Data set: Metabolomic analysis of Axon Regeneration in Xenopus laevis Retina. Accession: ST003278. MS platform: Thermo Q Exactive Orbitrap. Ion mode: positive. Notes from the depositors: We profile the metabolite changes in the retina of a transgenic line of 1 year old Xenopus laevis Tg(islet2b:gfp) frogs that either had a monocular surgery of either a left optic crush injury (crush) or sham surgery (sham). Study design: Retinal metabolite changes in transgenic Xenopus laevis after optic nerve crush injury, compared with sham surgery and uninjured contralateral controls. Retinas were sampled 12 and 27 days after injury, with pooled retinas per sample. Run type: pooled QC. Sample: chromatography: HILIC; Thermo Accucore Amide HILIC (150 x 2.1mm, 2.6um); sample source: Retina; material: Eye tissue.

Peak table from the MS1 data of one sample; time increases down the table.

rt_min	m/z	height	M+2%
4.18	524.296	7.0e4	-
4.20	84.058	6.8e5	-
4.20	114.091	1.1e5	-
4.22	72.081	6.3e5	-
4.22	96.056	3.0e5	-
4.22	84.081	2.1e5	-
4.22	592.262	8.4e4	-
4.22	108.068	8.2e4	-
4.23	91.113	7.2e5	-
4.23	156.138	1.6e5	-
4.25	80.050	6.6e5	89
4.25	119.144	8.6e4	-
4.27	67.030	1.3e5	-
4.27	85.067	8.9e4	-
4.29	485.357	5.3e5	-
4.29	131.081	3.9e5	-
4.29	101.071	3.7e5	-
4.29	338.148	2.4e5	-
4.29	427.244	2.3e5	-
4.29	388.253	1.7e5	-
4.29	236.129	1.5e5	-
4.29	104.071	1.2e5	-
4.29	99.092	1.2e5	-
4.29	150.077	8.7e4	-
4.29	240.143	7.4e4	-
4.29	348.209	7.3e4	-
4.30	521.333	5.9e5	33
4.30	246.169	2.6e5	-
4.30	153.102	2.1e5	-
4.30	441.331	1.9e5	-
4.30	165.050	1.7e5	-
4.30	254.140	1.6e5	-
4.30	585.372	1.2e5	-
4.30	477.308	1.1e5	-
4.30	385.272	9.0e4	-
4.30	151.096	8.7e4	-
4.30	221.169	8.7e4	-
4.30	526.359	8.5e4	-
4.30	768.534	8.3e4	-
4.30	307.121	7.6e4	-
4.30	276.216	7.4e4	-
4.30	300.277	7.0e4	-
4.32	225.071	1.8e5	-
4.32	206.077	1.1e5	-
4.32	100.076	8.2e4	-
4.34	152.056	8.7e5	-
4.34	243.182	2.5e5	-
4.34	278.066	2.1e5	-
4.34	164.091	1.9e5	-
4.34	212.140	7.9e4	-
4.34	162.112	7.0e4	-
4.36	84.058	6.6e5	-
4.36	222.169	5.6e5	-
4.36	208.117	5.0e5	-
4.36	100.039	2.4e5	-
4.36	160.096	2.2e5	-
4.36	176.091	1.4e5	-
4.36	190.107	1.0e5	-
4.36	83.069	7.6e4	-
4.36	205.143	7.4e4	-
4.37	82.066	3.4e5	-
4.37	178.107	2.8e5	-
4.37	134.081	2.7e5	-
4.37	206.102	1.9e5	-
4.37	238.128	1.4e5	-
4.37	83.068	1.3e5	-
4.37	227.033	8.8e4	-
4.37	90.055	7.0e4	-
4.39	87.056	1.9e5	-
4.39	70.066	1.1e5	-
4.39	86.024	8.9e4	-
4.39	106.053	7.9e4	-
4.41	95.024	5.7e5	-
4.41	250.200	4.4e5	-
4.41	181.028	3.1e5	-
4.41	168.123	1.5e5	-
4.41	98.043	1.4e5	-
4.41	112.076	1.4e5	-
4.41	94.053	9.9e4	-
4.41	146.081	8.7e4	-
4.43	241.049	8.3e5	-
4.43	244.092	3.5e5	-
4.43	251.184	3.0e5	-
4.43	222.054	2.8e5	-
4.43	168.126	2.5e5	-
4.43	284.206	1.6e5	-
4.43	212.985	1.3e5	-
4.43	384.771	1.3e5	-
4.43	75.094	1.1e5	-
4.43	192.122	1.1e5	-
4.43	154.097	8.2e4	-
4.43	490.284	7.6e4	-
4.43	114.104	7.5e4	-
4.43	211.143	7.4e4	-
4.43	342.211	7.3e4	-
4.43	565.360	7.2e4	-
4.43	529.383	7.2e4	-
4.44	97.076	7.7e5	-
4.44	157.097	2.7e5	-
4.44	114.128	2.6e5	-
